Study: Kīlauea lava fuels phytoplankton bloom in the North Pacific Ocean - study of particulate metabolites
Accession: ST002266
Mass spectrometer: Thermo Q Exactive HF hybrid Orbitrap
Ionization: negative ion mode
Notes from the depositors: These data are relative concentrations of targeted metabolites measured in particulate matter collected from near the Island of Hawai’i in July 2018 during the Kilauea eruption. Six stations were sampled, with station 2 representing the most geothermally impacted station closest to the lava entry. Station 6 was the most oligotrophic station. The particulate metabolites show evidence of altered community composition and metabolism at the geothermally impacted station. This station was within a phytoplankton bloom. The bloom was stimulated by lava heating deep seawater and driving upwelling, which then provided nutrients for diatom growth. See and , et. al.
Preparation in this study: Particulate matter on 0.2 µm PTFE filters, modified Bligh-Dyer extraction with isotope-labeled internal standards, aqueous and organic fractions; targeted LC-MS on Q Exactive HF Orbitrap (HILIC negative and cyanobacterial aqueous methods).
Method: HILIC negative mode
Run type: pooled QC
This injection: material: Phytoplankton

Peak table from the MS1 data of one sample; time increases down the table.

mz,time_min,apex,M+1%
238.109,6.13,9.5e4,-
98.024,6.14,6.5e4,-
61.027,6.16,1.7e5,-
72.992,6.17,1.2e5,-
60.980,6.17,1.1e5,-
215.092,6.17,9.7e4,-
233.924,6.17,6.0e4,-
61.017,6.19,1.3e5,-
156.996,6.19,6.8e4,-
346.924,6.25,3.2e5,-
61.004,6.25,1.5e5,-
60.869,6.28,3.3e5,-
61.027,6.28,1.4e5,-
199.170,6.32,9.3e4,-
192.911,6.32,7.4e4,-
137.940,6.33,1.3e5,-
214.080,6.35,3.0e5,-
238.128,6.35,2.1e5,-
265.148,6.36,1.2e5,-
99.925,6.36,9.6e4,-
215.092,6.36,9.0e4,-
87.044,6.38,3.3e5,-
117.091,6.44,7.6e4,-
226.108,6.44,7.2e4,-
97.999,6.44,5.0e4,-
156.066,6.46,9.4e4,-
101.023,6.47,1.1e5,-
124.990,6.47,8.9e4,-
239.113,6.47,6.5e4,-
61.027,6.50,2.0e5,-
61.009,6.50,9.7e4,-
227.713,6.52,1.3e5,-
60.980,6.52,1.0e5,-
281.249,6.52,7.7e4,-
192.911,6.52,7.6e4,-
140.071,6.52,7.0e4,-
135.030,6.53,3.2e5,-
156.996,6.55,1.1e5,-
92.024,6.55,6.7e4,-
210.931,6.56,1.4e5,-
128.034,6.59,7.5e4,-
212.873,6.61,7.3e4,-
261.109,6.61,7.2e4,-
212.937,6.62,1.2e5,-
84.008,6.62,1.0e5,-
227.709,6.64,1.3e5,-
228.070,6.64,1.1e5,-
137.027,6.64,8.8e4,-
280.265,6.66,6.7e4,-
250.145,6.66,5.9e4,-
87.044,6.67,3.2e5,-
61.010,6.67,1.3e5,-
227.201,6.67,1.3e5,-
136.936,6.67,1.0e5,-
169.017,6.67,8.5e4,-
170.082,6.69,5.9e4,-
226.083,6.70,9.6e4,-
233.924,6.70,6.6e4,-
126.904,6.70,5.4e4,-
343.064,6.72,5.8e4,-
214.832,6.73,7.5e4,-
98.024,6.73,7.2e4,-
203.869,6.78,8.1e4,-
112.998,6.78,7.5e4,-
265.148,6.79,9.4e4,-
211.282,6.81,6.1e4,-
171.066,6.81,5.1e4,-
61.017,6.82,1.6e5,-
377.143,6.82,1.0e5,-
129.091,6.82,5.2e4,-
338.910,6.84,1.1e5,-
61.009,6.84,9.9e4,-
117.018,6.84,5.2e4,-
87.008,6.89,8.3e4,-
130.086,6.93,3.1e5,-
283.130,6.93,2.1e5,-
60.967,6.93,1.8e5,-
256.086,6.93,1.3e5,-
98.024,6.93,7.7e4,-
152.001,6.95,1.3e5,-
135.029,6.95,6.8e4,-
60.869,6.96,2.8e5,-
238.109,6.96,6.9e4,-
156.943,6.98,1.6e5,-
159.077,6.99,7.1e4,-
157.050,6.99,6.3e4,-
60.976,7.01,7.5e4,-
116.949,7.03,7.0e4,-
140.965,7.03,5.6e4,-
122.975,7.04,7.2e4,-
117.055,7.04,5.5e4,-
60.869,7.07,3.4e5,-
164.035,7.07,1.6e5,-
61.027,7.09,2.0e5,-
60.957,7.09,1.1e5,-
98.024,7.09,7.0e4,-
229.144,7.10,1.3e5,-
286.912,7.12,1.4e5,-
208.934,7.15,3.2e5,-
292.892,7.15,2.3e5,-
